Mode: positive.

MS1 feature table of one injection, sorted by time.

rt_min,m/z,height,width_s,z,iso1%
6.31,303.884,6.1e0,4,-,-
6.32,287.056,3.4e1,5,-,-
6.32,179.144,1.8e1,5,-,-
6.33,481.316,1.7e1,2,-,-
6.33,111.981,2.5e1,13,-,-
6.33,159.961,1.4e1,4,-,-
6.35,169.977,2.0e1,6,-,-
6.35,669.170,1.8e1,3,-,-
6.35,145.932,1.5e1,9,-,-
6.38,447.216,1.1e1,3,-,-
6.38,102.090,9.1e0,6,-,-
6.42,110.019,2.0e1,12,-,-
6.43,145.939,9.2e0,3,-,-
6.43,177.131,9.1e0,5,-,-
6.44,208.952,9.1e0,5,-,-
6.44,117.932,7.2e0,8,-,-
6.44,171.994,2.0e1,6,-,-
6.44,149.131,1.4e1,3,-,-
6.45,195.136,2.2e1,4,-,-
6.45,169.980,1.7e1,4,-,-
6.46,130.011,1.5e1,5,-,-
6.46,159.964,1.3e1,5,-,-
6.48,112.015,3.1e1,29,-,-
6.49,186.956,4.6e1,26,-,-
6.49,159.967,1.7e1,23,-,-
6.49,184.984,8.1e0,4,-,-
6.50,102.025,1.2e1,3,-,-
6.50,139.983,1.1e1,10,-,-
6.51,100.508,1.7e1,5,-,-
6.52,130.008,1.4e1,6,-,-
6.53,111.524,7.1e0,8,-,-
6.57,126.964,1.2e1,4,-,-
6.57,114.970,1.0e1,9,-,-
6.57,113.017,6.1e0,5,-,-
6.58,158.004,3.3e1,15,-,-
6.58,102.012,1.7e1,5,-,-
6.58,699.201,1.2e1,3,-,-
6.63,112.015,2.9e1,9,-,-
6.63,236.936,1.0e1,3,-,-
6.64,115.965,2.1e1,13,-,-
6.65,111.984,2.3e1,8,-,-
6.65,143.958,1.1e1,3,-,-
6.66,110.018,2.5e1,23,-,-
6.66,149.956,8.1e0,7,-,-
6.68,143.037,6.1e0,4,-,-
6.69,112.520,6.1e0,7,-,-
6.71,112.012,2.9e1,4,-,-
6.72,114.969,1.3e1,7,-,-
6.73,143.041,1.0e1,6,-,-
6.73,137.981,6.1e0,5,-,-
6.75,111.517,9.1e0,7,-,-
6.76,141.960,5.0e1,20,-,-
6.76,115.965,1.6e1,7,-,-
6.78,158.004,3.4e1,10,-,-
6.80,102.012,1.7e1,9,-,-
6.81,126.963,7.1e0,5,-,-
6.81,149.952,7.1e0,6,-,-
6.82,171.988,1.2e1,4,-,-
6.82,117.934,7.1e0,7,-,-
6.83,100.507,1.8e1,6,-,-
6.83,169.976,1.5e1,8,-,-
6.84,258.886,8.1e0,3,-,-
6.84,112.517,6.1e0,11,-,-
6.87,142.978,9.1e0,6,-,-
6.87,141.962,5.1e1,5,-,-
6.87,236.933,6.3e0,4,-,-
6.88,184.990,8.5e0,5,-,-
6.89,158.002,3.3e1,5,-,-
6.89,159.966,1.8e1,4,-,-
6.90,145.931,1.8e1,8,-,-
6.90,159.970,1.8e1,6,-,-
6.91,154.964,8.3e0,5,-,-
6.91,208.957,6.1e0,6,-,-
6.92,100.511,1.5e1,4,-,-
6.92,201.000,6.1e0,3,-,-
6.93,112.958,1.7e1,10,-,-
6.95,186.960,4.9e1,7,-,-
6.95,130.010,1.8e1,8,-,-
6.96,146.979,6.1e0,4,-,-
6.98,186.956,4.6e1,6,-,-
6.98,158.006,3.2e1,6,-,-
7.00,258.891,1.5e1,6,-,-
7.01,184.974,9.2e0,5,-,-
7.02,497.141,5.1e1,6,-,-
7.02,557.147,1.8e1,5,-,-
7.02,236.937,7.1e0,5,-,-
7.03,112.521,7.1e0,3,-,-
7.04,111.520,9.1e0,6,-,-
7.05,115.959,1.3e1,5,-,-
7.05,100.009,7.1e0,6,-,-
7.06,100.506,1.9e1,7,-,-
7.06,113.017,7.1e0,6,-,-
7.07,137.985,1.2e1,4,-,-
7.07,112.514,7.0e0,7,-,-
7.08,330.072,1.3e1,4,-,-
7.09,111.984,2.9e1,6,-,-
7.09,186.954,5.2e1,9,-,-
7.09,158.002,3.4e1,7,-,-
7.09,139.987,1.7e1,6,-,-
7.10,142.970,7.3e0,2,-,-
7.11,110.020,2.0e1,9,-,-
7.11,169.978,1.9e1,3,-,-
7.11,236.940,6.1e0,3,-,-
7.12,143.045,6.1e0,3,-,-
7.13,529.167,1.9e1,3,-,-
7.14,763.263,8.1e0,4,-,-
7.15,257.194,4.6e1,5,-,-
7.15,102.010,1.2e1,4,-,-
7.15,347.272,7.2e0,5,-,-
7.15,177.129,4.6e1,4,-,-
7.15,159.116,3.7e1,5,-,-
7.15,382.146,1.7e1,6,-,-
7.15,239.184,1.5e1,5,-,-
7.15,717.375,1.3e1,4,-,-
7.16,367.190,4.2e1,5,-,-
7.16,213.149,3.7e1,6,-,-
7.16,167.141,2.0e1,4,-,-
7.16,603.418,1.9e1,5,-,-
7.16,692.353,1.7e1,5,-,-
7.16,171.106,1.7e1,5,-,-
7.16,265.224,1.3e1,4,-,-
7.16,766.277,1.3e1,4,-,-
7.16,325.112,1.0e1,4,-,-
7.17,196.144,2.4e1,5,-,-
7.17,467.272,1.6e1,3,-,-
7.17,424.159,1.4e1,4,-,-
7.18,307.089,5.5e1,5,-,-
7.18,374.291,4.8e1,5,-,-
7.18,360.272,4.4e1,6,-,-
7.18,267.067,3.4e1,4,-,-
7.18,679.440,2.3e1,2,-,-
7.18,135.114,1.7e1,5,-,-
7.18,163.039,1.1e1,4,-,-
7.18,139.022,7.1e0,6,-,-
7.19,424.152,1.7e1,6,-,-
7.20,133.103,1.9e1,2,-,-
7.20,182.971,1.4e1,7,-,-
7.21,145.930,1.1e1,3,-,-
7.22,497.142,5.4e1,7,-,-
7.22,102.094,1.2e1,7,-,-
7.23,130.010,1.4e1,5,-,-
7.23,241.885,1.2e1,5,-,-
7.23,143.043,8.2e0,3,-,-
7.24,186.960,4.7e1,13,-,-
7.24,449.258,9.1e0,11,-,-
7.25,116.973,6.8e0,3,-,-
7.26,113.011,8.1e0,5,-,-
7.27,158.001,3.4e1,6,-,-
7.27,112.962,1.9e1,9,-,-
7.27,143.957,9.1e0,10,-,-
7.27,131.967,8.1e0,3,-,-
7.28,145.934,1.4e1,3,-,-
7.30,143.037,6.1e0,4,-,-
7.31,529.168,1.6e1,5,-,-
7.31,117.956,6.1e0,4,-,-
7.31,275.882,6.1e0,7,-,-
7.32,130.008,1.8e1,6,-,-
7.32,114.967,9.1e0,6,-,-
7.35,141.962,5.2e1,3,-,-
7.35,112.016,3.8e1,17,-,-
7.37,102.013,1.5e1,4,-,-
7.37,110.018,2.6e1,28,-,-
7.38,111.983,2.4e1,10,-,-
7.38,184.979,1.0e1,4,-,-
7.39,169.978,1.7e1,8,-,-
7.39,139.984,1.4e1,4,-,-
7.40,226.177,1.5e1,4,-,-
7.40,473.153,1.1e1,2,-,-
7.41,114.971,1.1e1,9,-,-
7.41,432.099,9.1e0,4,-,-
7.42,102.016,1.3e1,4,-,-
7.43,186.959,5.3e1,10,-,-
7.43,145.933,2.0e1,5,-,-
7.43,111.519,1.2e1,12,-,-
7.43,236.935,8.3e0,7,-,-
7.48,141.960,4.9e1,28,-,-
7.48,182.976,1.8e1,5,-,-
7.48,100.011,8.1e0,5,-,-
7.48,241.880,1.5e1,7,-,-
7.48,102.089,1.1e1,6,-,-
7.48,117.934,7.1e0,7,-,-
7.48,144.986,6.1e0,3,-,-
7.50,158.003,2.6e1,8,-,-
7.50,143.048,6.3e0,4,-,-
7.52,169.977,1.9e1,2,-,-
7.52,467.268,1.7e1,5,-,-
7.52,139.986,1.4e1,6,-,-
7.53,283.064,3.8e1,6,-,-
7.53,115.965,2.5e1,3,-,-
7.53,285.063,2.5e1,4,-,-
7.53,251.126,1.4e1,4,-,-
7.54,285.067,2.4e1,4,-,-
7.56,143.960,1.6e1,4,-,-
7.57,614.280,1.9e1,5,-,-
7.57,154.989,1.6e1,4,-,-
7.58,177.129,5.1e1,6,-,-
7.58,1100.538,1.9e1,3,-,-
7.58,684.481,1.1e1,5,-,-
7.58,111.083,1.1e1,6,-,-
7.58,121.100,8.1e0,5,-,-
7.58,610.278,7.1e0,4,-,-
7.59,685.441,5.2e1,4,-,-
7.59,213.148,5.0e1,6,-,-
7.59,683.453,2.7e1,5,-,-
7.59,133.101,2.6e1,10,-,-
7.59,251.068,1.1e1,3,-,-
7.59,102.093,9.0e0,4,-,-
7.59,607.448,8.1e0,4,-,-
7.59,105.067,6.1e0,4,-,-
7.59,625.463,2.0e1,4,-,-
7.59,253.075,1.9e1,6,-,-
7.59,107.085,1.2e1,4,-,-
7.60,718.399,5.2e1,6,-,-
7.60,354.229,4.8e1,4,-,-
7.60,389.166,2.7e1,6,-,-
7.60,607.469,1.8e1,4,-,-
7.60,112.957,1.3e1,13,-,-
7.60,696.380,9.1e0,5,-,-
7.61,362.289,3.6e1,5,-,-
7.61,367.154,2.5e1,7,-,-
7.61,135.117,2.5e1,5,-,-
7.61,171.102,1.7e1,6,-,-
7.61,596.295,1.5e1,4,-,-
7.61,114.967,9.1e0,8,-,-
7.62,351.150,9.1e0,6,-,-
7.62,126.956,7.1e0,4,-,-
7.63,376.310,4.1e1,6,-,-
7.63,348.272,2.2e1,5,-,-
7.66,115.967,2.0e1,9,-,-
7.66,598.311,1.9e1,5,-,-
7.67,139.987,1.9e1,12,-,-
7.69,137.135,1.8e1,7,-,-
7.70,180.149,3.9e1,5,-,-
7.70,453.275,2.1e1,4,-,-
7.70,105.071,8.4e0,5,-,-
7.72,483.234,4.8e1,5,-,-
7.72,135.120,1.7e1,3,-,-
7.72,121.102,1.5e1,7,-,-
7.72,112.960,1.3e1,7,-,-
7.73,271.085,4.6e1,6,-,-
7.73,270.081,1.3e1,5,-,-
7.74,180.145,3.0e1,4,-,-
7.75,186.956,3.9e1,4,-,-
7.75,467.271,1.7e1,3,-,-
7.76,102.016,1.7e1,9,-,-
7.76,169.976,1.6e1,8,-,-
7.77,111.521,1.2e1,5,-,-
7.78,147.972,6.1e0,6,-,-
7.79,112.015,3.5e1,7,-,-
7.80,201.002,1.0e1,8,-,-
7.81,145.928,1.5e1,5,-,-
7.81,143.044,9.1e0,2,-,-
7.81,100.013,8.1e0,4,-,-
7.81,538.190,7.1e0,2,-,-
7.82,115.966,2.1e1,10,-,-
7.82,254.899,6.1e0,2,-,-
7.84,147.970,7.1e0,8,-,-
7.85,158.000,2.9e1,5,-,-
7.85,114.971,1.2e1,10,-,-
7.85,142.966,6.1e0,4,-,-
7.86,485.288,9.1e0,5,-,-
7.86,241.885,1.7e1,8,-,-
7.86,140.998,8.7e0,3,-,-
7.87,143.050,7.1e0,7,-,-
7.87,171.156,6.1e0,5,-,-
7.88,112.518,9.1e0,8,-,-
7.89,130.007,1.8e1,13,-,-
7.89,140.959,7.1e0,5,-,-
7.90,171.993,2.2e1,7,-,-
7.91,169.973,1.4e1,3,-,-
7.91,111.520,1.3e1,9,-,-
7.91,258.891,1.2e1,3,-,-
7.91,117.937,9.9e0,11,-,-
7.91,182.980,1.9e1,6,-,-
7.92,111.983,2.7e1,16,-,-
7.93,156.969,1.4e1,5,-,-
7.93,339.297,6.1e0,3,-,-
7.94,638.237,3.1e1,7,1,65
7.94,125.978,5.7e0,3,-,-
7.95,100.507,1.8e1,10,-,-
7.95,602.344,7.1e0,4,-,-
7.96,568.314,1.5e1,6,-,-
7.96,102.018,1.2e1,4,-,-
7.97,159.963,2.1e1,5,-,-
7.97,137.991,8.1e0,3,-,-
7.97,102.097,6.1e0,4,-,-
7.97,110.517,6.1e0,3,-,-
7.97,139.025,7.1e0,6,-,-
7.98,567.307,3.5e1,3,-,-
7.98,131.971,7.1e0,4,-,-
7.98,126.959,6.1e0,3,-,-
7.99,567.314,3.4e1,7,-,-
8.00,117.958,8.8e0,8,-,-
8.00,131.964,6.1e0,6,-,-
8.01,115.965,1.9e1,7,-,-
8.02,110.020,2.5e1,10,-,-
8.02,171.995,1.7e1,7,-,-
8.03,100.012,7.1e0,12,-,-
8.04,143.964,1.1e1,5,-,-
8.04,153.982,8.1e0,5,-,-
8.06,112.016,4.3e1,35,-,-
8.06,159.964,1.6e1,10,-,-
8.06,101.073,7.1e0,3,-,-
8.08,100.507,1.9e1,12,-,-
8.09,130.008,1.7e1,3,-,-
8.12,111.985,2.2e1,4,-,-
8.13,158.001,3.3e1,17,-,-
8.13,505.218,7.1e0,5,-,-
8.15,115.967,2.7e1,13,-,-
8.15,182.978,1.4e1,4,-,-
8.16,145.929,1.7e1,7,-,-
8.18,184.984,1.3e1,7,-,-
8.19,154.994,2.3e1,4,-,-
8.19,130.006,1.7e1,4,-,-
8.19,169.978,1.5e1,8,-,-
8.19,149.021,8.8e0,6,-,-
8.20,102.012,1.5e1,9,-,-
8.24,102.019,1.8e1,8,-,-
8.24,114.970,1.5e1,4,-,-
8.24,117.934,1.0e1,3,-,-
8.25,139.023,9.1e0,4,-,-
8.26,129.955,6.8e0,3,-,-
8.29,139.989,2.3e1,9,-,-
8.29,100.014,8.1e0,5,-,-
8.29,142.984,8.0e0,5,-,-
8.30,159.962,1.3e1,5,-,-
8.31,143.038,8.6e0,8,-,-
8.32,112.961,2.0e1,9,-,-
8.32,114.964,8.0e0,2,-,-
8.34,145.928,8.1e0,5,-,-
8.35,165.985,8.0e0,8,-,-
8.35,236.944,9.1e0,6,-,-
8.36,113.016,1.2e1,5,-,-
8.37,130.013,1.8e1,5,-,-
8.38,169.978,2.2e1,6,-,-
8.38,137.992,7.1e0,3,-,-
8.39,228.198,2.9e1,4,-,-
8.39,154.996,2.2e1,4,-,-
8.41,171.992,1.5e1,6,-,-
8.41,181.121,1.1e1,4,-,-
8.42,115.964,2.1e1,12,-,-
8.43,130.004,1.7e1,5,-,-
8.43,143.954,1.0e1,4,-,-
8.44,139.988,2.2e1,8,-,-
8.44,159.965,1.4e1,9,-,-
8.44,100.506,1.3e1,5,-,-
8.47,485.287,9.1e0,3,-,-
8.48,156.976,1.3e1,5,-,-
8.48,337.275,7.8e0,6,-,-
8.49,147.939,6.3e0,2,-,-
8.50,111.519,1.9e1,3,-,-
8.51,169.979,2.0e1,13,-,-
8.51,154.992,1.8e1,4,-,-
8.51,140.996,1.5e1,8,-,-
8.52,112.519,7.1e0,5,-,-
8.52,126.959,8.1e0,5,-,-
8.53,258.887,1.2e1,4,-,-
8.55,130.007,1.9e1,12,-,-
8.55,102.017,1.5e1,5,-,-
8.56,184.981,1.2e1,3,-,-
8.56,112.961,1.2e1,4,-,-
8.56,117.932,9.1e0,4,-,-
8.56,112.515,7.1e0,3,-,-
8.57,102.007,7.1e0,3,-,-
8.57,101.067,6.1e0,3,-,-
8.57,100.009,7.1e0,9,-,-
8.60,241.881,1.7e1,4,-,-
8.62,114.969,1.4e1,8,-,-
8.63,467.265,1.5e1,4,-,-
8.65,111.522,1.6e1,5,-,-
8.66,126.957,1.0e1,5,-,-
8.67,171.988,1.4e1,6,-,-
8.67,101.072,7.6e0,7,-,-
8.68,449.271,1.5e1,5,-,-
8.69,467.276,1.9e1,7,-,-
8.70,115.967,2.1e1,7,-,-
8.71,117.960,1.2e1,15,-,-
8.71,143.040,7.2e0,5,-,-
8.74,139.987,2.2e1,7,-,-
8.74,112.521,8.1e0,4,-,-
8.74,111.986,2.0e1,7,-,-
8.74,130.004,1.7e1,6,-,-
8.74,116.978,6.1e0,4,-,-
8.75,114.970,1.5e1,8,-,-
8.75,111.517,1.3e1,5,-,-
8.75,182.983,1.3e1,5,-,-
8.76,130.011,1.6e1,4,-,-
8.76,100.509,1.6e1,4,-,-
8.76,485.287,1.2e1,7,-,-
8.76,113.016,7.1e0,11,-,-
8.77,110.016,2.3e1,4,-,-
8.79,100.009,6.1e0,7,-,-
8.80,241.884,1.6e1,13,-,-
8.80,102.012,1.1e1,7,-,-
8.81,449.270,1.4e1,3,-,-
8.82,130.009,2.1e1,6,-,-
8.82,147.973,6.1e0,3,-,-
8.83,171.992,1.4e1,13,-,-
8.83,143.966,1.2e1,3,-,-
8.83,242.879,8.7e0,7,-,-
